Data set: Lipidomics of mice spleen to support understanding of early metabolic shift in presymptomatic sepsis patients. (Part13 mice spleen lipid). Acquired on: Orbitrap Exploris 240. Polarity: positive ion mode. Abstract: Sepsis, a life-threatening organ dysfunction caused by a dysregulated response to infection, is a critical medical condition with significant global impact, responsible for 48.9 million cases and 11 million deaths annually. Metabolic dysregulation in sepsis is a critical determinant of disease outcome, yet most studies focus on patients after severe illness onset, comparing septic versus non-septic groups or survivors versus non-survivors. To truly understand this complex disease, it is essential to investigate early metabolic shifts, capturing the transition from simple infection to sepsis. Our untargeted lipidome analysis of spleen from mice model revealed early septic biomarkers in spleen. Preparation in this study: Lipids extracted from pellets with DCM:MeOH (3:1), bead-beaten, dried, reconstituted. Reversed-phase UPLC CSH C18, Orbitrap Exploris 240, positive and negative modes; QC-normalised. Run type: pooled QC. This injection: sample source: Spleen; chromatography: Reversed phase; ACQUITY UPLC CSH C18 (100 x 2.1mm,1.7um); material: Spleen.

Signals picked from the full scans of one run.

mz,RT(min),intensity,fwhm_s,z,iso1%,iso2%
1002.268,8.19,5.8e5,8,1,76,-
809.588,8.20,2.5e6,10,-,-,-
744.260,8.20,1.5e6,34,-,-,-
878.157,8.20,1.3e6,8,-,-,-
746.570,8.22,6.4e6,12,1,46,-
1164.137,8.22,6.2e6,9,1,103,107
761.201,8.22,2.0e6,13,1,72,40
1000.270,8.22,6.5e5,10,-,-,-
1220.199,8.23,3.5e6,8,1,110,-
1192.167,8.23,1.6e6,9,1,88,84
988.215,8.23,1.4e6,15,-,-,-
792.550,8.23,1.2e6,12,1,69,-
1133.202,8.23,7.2e5,9,-,-,-
1206.182,8.23,6.5e5,7,1,88,106
781.230,8.25,1.1e6,9,-,-,-
806.568,8.25,9.8e5,9,1,57,-
783.572,8.25,8.3e5,12,-,-,-
941.285,8.25,8.3e5,6,1,45,-
732.552,8.25,7.1e5,8,-,-,-
723.273,8.25,6.5e5,5,1,59,-
759.210,8.25,5.7e5,3,-,-,-
1105.171,8.26,4.7e6,9,-,-,-
987.218,8.26,1.4e6,16,-,-,-
1160.232,8.26,1.2e6,10,1,101,-
555.177,8.26,5.9e5,38,-,-,-
769.586,8.26,5.7e5,7,-,-,-
1104.171,8.27,4.2e6,9,-,-,-
781.187,8.27,1.3e6,9,1,67,61
989.214,8.27,8.7e5,16,-,-,-
821.616,8.27,8.6e5,9,1,55,-
722.273,8.27,6.6e5,7,-,-,-
792.492,8.28,6.2e5,6,1,37,-
786.477,8.28,5.9e5,9,1,61,55
669.155,8.28,5.8e5,8,-,-,-
1106.170,8.29,4.6e6,9,1,58,42
770.509,8.29,1.9e6,9,1,52,-
797.162,8.29,1.2e6,9,1,64,75
1134.200,8.29,7.9e5,8,-,-,-
804.265,8.30,6.1e6,9,1,74,62
986.220,8.30,1.7e6,18,-,-,-
984.236,8.30,9.4e5,11,-,-,-
832.295,8.30,8.5e5,9,1,78,53
1042.280,8.30,5.8e5,25,1,104,-
854.461,8.30,5.1e5,9,1,41,-
967.283,8.31,1.6e6,6,-,-,-
646.275,8.31,5.4e5,7,1,65,45
1132.202,8.32,9.0e5,8,-,-,-
1015.248,8.32,5.9e5,14,1,82,-
822.276,8.32,5.5e5,10,-,-,-
940.229,8.33,1.8e6,10,1,79,71
729.267,8.33,9.3e5,7,1,73,33
933.127,8.33,5.2e5,9,-,-,-
1014.249,8.33,5.1e5,12,-,-,-
966.282,8.34,1.4e6,7,-,-,-
728.266,8.34,1.2e6,7,-,-,-
954.244,8.34,6.1e5,11,1,90,83
968.260,8.36,2.4e6,9,1,78,74
792.591,8.37,1.9e6,16,-,-,-
860.616,8.37,7.9e5,11,-,-,-
804.226,8.38,9.2e5,8,1,81,64
917.151,8.38,5.9e5,11,-,-,-
864.230,8.41,1.1e6,9,1,82,-
836.197,8.42,2.0e6,14,1,75,65
778.538,8.42,5.9e5,9,1,53,19
838.559,8.43,8.9e5,9,1,55,24
814.560,8.44,2.5e6,10,1,49,17
742.538,8.45,5.6e6,10,1,48,14
796.585,8.45,4.6e6,9,1,52,15
792.553,8.46,1.3e6,9,1,49,16
1028.225,8.46,6.1e5,7,1,87,76
718.575,8.47,3.9e6,26,1,47,-
702.212,8.47,1.2e6,6,1,72,57
972.167,8.47,5.2e5,10,-,-,-
774.543,8.52,7.3e6,13,1,53,14
1044.204,8.53,1.5e6,9,1,102,97
853.248,8.53,1.4e6,11,-,-,-
1062.216,8.55,8.6e5,18,1,96,104
596.169,8.56,3.9e6,8,1,54,39
854.246,8.56,7.8e5,6,-,-,-
999.290,8.57,6.7e5,4,-,-,-
998.287,8.57,6.2e5,3,-,-,-
724.527,8.58,5.1e5,10,-,-,-
822.600,8.60,6.9e5,13,-,-,-
742.575,8.65,9.6e5,10,-,-,-
790.572,8.65,9.0e5,11,1,49,-
1010.216,8.67,5.4e6,8,1,97,90
996.200,8.67,2.8e6,9,1,99,91
975.083,8.67,1.5e6,9,1,82,90
961.101,8.67,5.2e5,7,1,57,39
911.218,8.69,3.4e6,12,-,-,-
750.543,8.69,2.4e6,9,1,49,-
854.229,8.69,1.9e6,13,1,52,-
704.232,8.69,1.5e6,13,-,-,-
879.180,8.69,6.0e5,8,1,53,-
728.266,8.70,2.0e6,11,1,71,42
880.261,8.70,1.9e6,9,1,79,70
938.247,8.70,1.7e6,8,1,69,71
889.233,8.70,6.7e5,9,1,89,-
981.168,8.70,6.4e5,4,-,-,-
980.169,8.70,5.3e5,5,-,-,-
1074.287,8.71,2.8e6,9,1,107,99
875.182,8.71,2.7e6,9,1,89,70
873.159,8.71,5.2e5,11,1,58,-
910.218,8.72,4.1e6,11,-,-,-
912.217,8.72,3.2e6,12,1,55,33
852.231,8.72,2.8e6,7,1,78,-
894.286,8.72,5.8e5,21,-,-,-
820.207,8.72,5.2e5,10,1,61,59
817.192,8.72,5.2e5,9,1,80,56
909.295,8.73,6.4e5,9,1,71,-
834.220,8.73,6.3e5,10,1,76,62
891.233,8.74,5.6e5,8,-,-,-
711.566,8.78,5.1e5,9,1,48,-
772.585,8.82,3.4e6,13,1,48,14
760.201,8.82,2.2e6,9,1,75,54
1151.304,8.83,1.2e6,11,1,61,31
932.622,8.83,5.8e5,9,1,52,25
766.538,8.84,1.3e6,12,1,49,-
1148.306,8.85,1.7e6,9,1,99,105
742.538,8.86,1.6e6,11,1,47,-
941.229,8.89,7.9e5,6,1,89,50
1132.201,8.90,5.7e6,9,1,105,99
816.588,8.90,2.2e6,11,1,52,20
797.616,8.90,2.1e6,15,-,-,-
1146.217,8.90,2.0e6,10,1,112,105
776.559,8.90,1.1e6,10,-,-,-
912.200,8.90,1.1e6,6,-,-,-
984.237,8.90,1.1e6,11,1,90,95
1130.186,8.90,7.3e5,8,1,111,-
970.255,8.90,5.9e5,6,1,30,-
800.559,8.92,8.2e5,8,1,47,-
1239.156,8.92,6.7e5,9,1,83,71
914.197,8.93,8.3e5,8,1,62,34
1089.144,8.93,6.3e5,10,1,68,36
1087.144,8.93,5.5e5,8,1,94,-
703.214,8.94,1.1e6,40,-,-,-
1125.100,8.94,7.8e5,9,1,108,95
768.494,8.94,6.1e5,10,1,51,-
830.463,8.94,5.1e5,10,1,51,-
820.621,8.95,3.7e6,23,1,60,-
746.509,8.96,3.4e6,10,1,45,-
832.584,8.96,2.0e6,8,1,53,-
1448.048,8.96,1.6e6,6,1,81,39
762.476,8.96,1.1e6,9,1,48,16
1128.098,8.96,5.9e5,10,1,57,-
886.632,8.97,2.4e6,8,1,59,21
848.558,8.97,5.8e5,8,1,43,-
371.241,8.97,5.6e5,11,-,-,-
733.613,8.99,2.3e6,11,-,-,-
1074.225,9.00,1.6e6,10,1,60,-
753.585,9.00,9.9e5,8,1,59,-
1086.250,9.00,6.2e5,10,-,-,-
947.179,9.02,1.3e6,7,1,78,70
857.584,9.02,8.6e5,10,1,39,-
1087.250,9.02,7.7e5,14,1,98,53
959.277,9.02,5.4e5,7,-,-,-
767.577,9.02,5.2e5,13,-,-,-
954.281,9.03,5.6e6,8,1,90,80
931.203,9.03,1.0e6,6,1,83,87
714.250,9.04,6.5e6,7,1,63,53
982.312,9.04,4.2e6,8,1,89,77
1102.263,9.04,1.8e6,14,-,-,-
886.342,9.04,1.7e6,8,1,80,76
908.239,9.04,1.6e6,8,-,-,-
955.153,9.04,8.5e5,12,-,-,-
910.221,9.06,3.8e6,10,1,87,67
909.226,9.06,2.8e6,9,-,-,-
968.296,9.06,2.6e6,8,1,85,74
801.161,9.06,2.4e6,8,1,78,65
1100.268,9.06,2.0e6,16,-,-,-
856.583,9.06,1.8e6,10,-,-,-
1076.291,9.06,1.8e6,8,1,65,41
1074.296,9.06,1.5e6,8,1,98,-
766.573,9.06,1.2e6,12,-,-,-
798.600,9.06,9.7e5,18,1,59,-
1104.260,9.06,8.2e5,14,-,-,-
956.152,9.07,8.3e5,10,1,73,-
1072.235,9.08,1.9e6,12,1,90,-
954.153,9.08,1.0e6,12,-,-,-
754.541,9.09,2.9e6,8,1,42,-
1101.268,9.09,1.8e6,16,-,-,-
757.052,9.09,1.3e6,9,-,-,-
1103.263,9.09,1.1e6,16,-,-,-
1458.088,9.09,1.1e6,7,1,80,42
769.555,9.09,7.9e5,9,-,-,-
805.160,9.09,5.4e5,8,-,-,-
1061.237,9.09,5.3e5,12,-,-,-
834.498,9.10,5.6e5,8,-,-,-
1484.104,9.11,2.2e6,8,1,103,50
1471.139,9.11,1.5e6,8,1,33,-
807.661,9.11,1.1e6,11,1,61,-
1146.329,9.11,8.5e5,7,2,151,-
1479.622,9.11,7.5e5,7,2,109,-
914.217,9.11,7.0e5,11,-,-,-
203.081,9.11,6.1e5,12,-,-,-
818.523,9.12,1.9e6,11,-,-,-
774.526,9.12,1.5e6,10,1,36,-
754.047,9.12,1.4e6,8,-,-,-
768.551,9.12,1.2e6,10,-,-,-
1112.338,9.12,1.1e6,6,2,122,-
792.553,9.12,1.0e6,9,1,56,-
825.544,9.12,7.3e5,11,-,-,-
841.527,9.12,6.5e5,13,1,50,-
860.615,9.13,2.4e6,9,-,-,-
702.213,9.13,1.5e6,92,-,-,-
890.529,9.13,6.9e5,12,-,-,-
804.228,9.13,6.4e5,11,-,-,-
1128.314,9.13,5.5e5,5,2,90,-
386.762,9.14,1.2e6,3,2,39,-
203.086,9.14,1.1e6,10,-,-,-
1120.323,9.14,9.8e5,7,2,149,-
787.538,9.14,8.1e5,8,2,60,-
656.207,9.14,6.5e5,7,-,-,-
773.529,9.15,3.6e6,12,-,-,-
745.558,9.15,1.9e6,6,2,112,-
824.542,9.15,1.3e6,10,-,-,-
1490.115,9.15,8.4e5,7,1,112,-
822.626,9.15,6.7e5,7,-,-,-
1123.833,9.15,5.4e5,6,2,88,-
841.578,9.16,3.2e6,10,1,33,-
861.619,9.16,1.4e6,8,-,-,-
819.524,9.16,8.9e5,12,1,40,33
654.211,9.18,1.2e6,20,1,65,-
886.512,9.18,7.4e5,10,-,-,-
893.540,9.18,6.6e5,9,-,-,-
762.544,9.19,5.5e5,6,-,-,-
840.575,9.20,6.0e6,10,-,-,-
490.425,9.20,6.6e5,7,-,-,-
918.523,9.20,5.0e5,13,-,-,-
837.618,9.21,3.5e6,18,1,29,-
1238.155,9.21,5.1e5,8,1,95,108
792.589,9.22,7.6e5,11,1,36,-
923.217,9.23,6.4e5,8,-,-,-
594.244,9.24,7.3e6,8,1,52,33
950.248,9.24,1.0e6,8,1,80,90
922.215,9.26,8.5e5,5,-,-,-
968.317,9.28,5.3e5,10,-,-,-
1194.818,9.31,1.0e6,9,1,92,48
1215.747,9.32,8.4e5,7,1,79,38
776.560,9.33,1.6e6,22,1,52,23
821.206,9.33,1.1e6,8,1,77,-
862.633,9.34,9.4e5,12,1,60,-
952.303,9.37,1.2e6,19,-,-,-
227.451,9.38,1.4e6,3,-,-,-
760.238,9.39,4.0e6,12,1,65,52
700.528,9.39,3.3e6,9,1,45,14
706.573,9.39,1.4e6,10,1,43,-
912.528,9.39,6.0e5,13,-,-,-
967.319,9.39,6.0e5,17,-,-,-
1148.304,9.39,6.0e5,7,-,-,-
798.541,9.40,3.6e6,10,1,54,16
726.543,9.40,2.3e6,12,1,49,18
844.536,9.40,1.3e6,12,1,49,-
890.280,9.40,9.2e5,9,-,-,-
1110.167,9.40,8.9e5,10,-,-,-
891.281,9.40,8.6e5,9,-,-,-
757.621,9.40,8.3e5,12,-,-,-
779.559,9.40,7.8e5,6,-,-,-
399.770,9.40,6.3e5,11,1,30,-
783.066,9.40,6.3e5,7,-,-,-
988.234,9.41,5.2e5,7,-,-,-
1163.232,9.43,1.8e6,11,1,62,-
1074.287,9.43,1.4e6,11,-,-,-
1132.200,9.43,1.4e6,15,-,-,-
850.555,9.43,7.0e5,14,-,-,-
760.657,9.44,2.4e6,11,-,-,-
760.675,9.44,2.4e6,14,1,44,-
784.574,9.44,2.0e6,10,-,-,-
984.239,9.44,1.5e6,14,1,94,91
851.558,9.44,7.3e5,7,-,-,-
1147.217,9.44,6.5e5,8,-,-,-
758.624,9.44,6.1e5,8,-,-,-
944.539,9.44,5.3e5,8,-,-,-
1162.233,9.46,2.9e6,9,-,-,-
760.512,9.46,1.5e6,11,-,-,-
1133.202,9.46,1.2e6,17,-,-,-
833.673,9.46,7.7e5,14,-,-,-
1160.232,9.47,2.7e6,8,-,-,-
1075.289,9.47,1.3e6,10,-,-,-
1150.302,9.47,7.8e5,11,-,-,-
1148.215,9.47,6.3e5,9,1,77,-
1146.216,9.47,6.0e5,8,-,-,-
746.259,9.47,5.1e5,30,-,-,-
299.062,9.48,3.3e6,10,1,23,-
845.291,9.48,1.6e6,10,-,-,-
832.294,9.48,1.2e6,8,-,-,-
1077.286,9.48,1.1e6,10,1,44,-
445.120,9.48,1.0e6,12,-,-,-
844.293,9.48,8.3e5,9,-,-,-
955.282,9.49,7.1e6,10,1,85,43
954.281,9.49,6.9e6,11,-,-,-
819.199,9.49,3.2e6,8,-,-,-
820.197,9.49,2.9e6,8,1,52,-
821.175,9.49,1.8e6,9,-,-,-
1134.200,9.49,1.4e6,10,-,-,-
503.107,9.49,1.3e6,8,1,54,35
203.081,9.49,1.3e6,10,-,-,-
971.297,9.49,1.2e6,14,-,-,-
803.257,9.49,1.2e6,6,1,55,44
415.037,9.49,7.6e5,10,-,-,-
741.194,9.50,7.2e6,8,1,60,56
864.266,9.50,5.4e6,8,1,81,79
204.573,9.50,1.0e6,10,-,-,-
908.240,9.50,8.8e5,13,-,-,-
308.026,9.50,7.4e5,7,-,-,-
225.043,9.50,7.0e5,9,-,-,-
204.567,9.50,6.7e5,6,-,-,-
1062.218,9.50,6.6e5,14,1,87,-
205.072,9.50,5.9e5,10,-,-,-
892.214,9.51,5.2e6,13,1,71,-
891.212,9.51,5.2e6,14,-,-,-
985.311,9.51,3.7e6,10,1,57,-
355.070,9.51,2.6e6,8,1,32,16
820.359,9.51,2.6e6,7,-,-,-
359.028,9.51,2.4e6,9,1,34,26
429.089,9.51,1.8e6,6,1,37,-
820.408,9.51,1.4e6,9,-,-,-
833.295,9.51,1.0e6,9,-,-,-
281.051,9.51,9.8e5,8,-,-,-
285.010,9.51,7.9e5,10,-,-,-
204.823,9.51,7.4e5,9,-,-,-
784.640,9.51,7.4e5,9,-,-,-
798.599,9.51,6.8e5,11,-,-,-
932.254,9.51,6.4e5,10,-,-,-
805.160,9.51,5.8e5,12,-,-,-
301.059,9.51,5.8e5,10,-,-,-
951.181,9.51,5.8e5,9,-,-,-
205.067,9.51,5.6e5,9,-,-,-
860.329,9.52,5.4e6,10,1,79,69
968.295,9.52,3.2e6,13,1,89,-
839.210,9.52,2.0e6,11,1,78,-
203.086,9.52,1.8e6,11,-,-,-
822.174,9.52,8.7e5,8,-,-,-
894.127,9.52,7.1e5,3,-,-,-
731.120,9.52,5.3e5,6,-,-,-
859.306,9.53,1.6e6,10,-,-,-
910.226,9.53,1.3e6,14,-,-,-
268.978,9.53,1.1e6,8,-,-,-
834.295,9.53,9.8e5,8,-,-,-
972.292,9.53,9.0e5,10,-,-,-
758.222,9.53,8.6e5,10,-,-,-
519.139,9.53,6.5e5,12,-,-,-
1064.214,9.53,6.4e5,8,-,-,-
801.161,9.54,3.9e6,12,1,78,58
932.201,9.54,2.2e6,10,1,83,49
947.179,9.54,2.1e6,10,1,83,82
915.116,9.54,1.9e6,9,-,-,-
911.222,9.54,1.5e6,7,-,-,-
762.548,9.54,9.0e5,10,-,-,-
983.312,9.55,6.4e6,11,1,91,-
970.295,9.55,2.5e6,10,-,-,-
753.562,9.55,1.9e6,12,-,-,-
917.116,9.55,1.5e6,9,1,68,43
841.207,9.55,1.4e6,10,1,68,29
1056.330,9.55,1.2e6,11,-,-,-
1005.266,9.55,9.7e5,10,-,-,-
987.308,9.55,9.0e5,10,-,-,-
745.260,9.55,7.0e5,5,-,-,-
931.197,9.57,2.1e6,9,-,-,-
931.255,9.57,1.8e6,11,-,-,-
783.638,9.57,1.2e6,12,-,-,-
1059.327,9.57,7.6e5,9,1,58,-
875.181,9.57,7.4e5,6,1,81,-
1047.202,9.58,3.3e6,13,1,61,27
1100.267,9.58,1.7e6,11,1,98,100
909.231,9.58,1.0e6,13,-,-,-
983.245,9.58,8.5e5,8,-,-,-
966.231,9.58,7.5e5,7,1,80,-
1000.268,9.59,6.6e6,8,1,90,76
1044.203,9.59,5.7e6,14,1,92,-
936.306,9.59,2.4e6,8,-,-,-
1031.171,9.59,1.3e6,18,1,57,-
1030.298,9.59,8.0e5,9,-,-,-
912.221,9.59,7.5e5,10,-,-,-
965.231,9.59,7.1e5,6,-,-,-
752.559,9.60,3.3e6,14,-,-,-
937.306,9.60,2.4e6,8,1,89,50
1057.331,9.60,1.2e6,9,1,94,-
1028.173,9.61,2.2e6,19,1,85,96
777.562,9.61,1.2e6,10,-,-,-
1028.296,9.61,7.0e5,6,1,92,-
894.301,9.63,6.5e5,32,-,-,-
611.609,9.65,3.0e6,9,1,48,12
560.502,9.67,6.3e6,8,1,40,-
768.554,9.67,5.4e6,10,1,48,16
576.475,9.67,2.0e6,7,1,36,16
732.590,9.67,1.2e6,14,1,46,-
862.633,9.67,1.1e6,12,1,60,30
1098.013,9.67,1.0e6,6,1,75,32
1136.197,9.67,6.7e5,14,-,-,-
790.560,9.68,4.9e6,12,1,52,-
1148.215,9.69,8.7e5,9,1,85,47
1146.216,9.69,8.3e5,9,-,-,-
1160.232,9.71,2.9e6,10,1,100,106
813.610,9.72,7.1e6,10,-,-,-
849.561,9.72,1.4e6,8,-,-,-
815.537,9.72,7.4e5,10,-,-,-
795.609,9.72,5.9e5,16,-,-,-
810.729,9.72,5.5e5,4,-,-,-
630.194,9.72,5.0e5,18,-,-,-
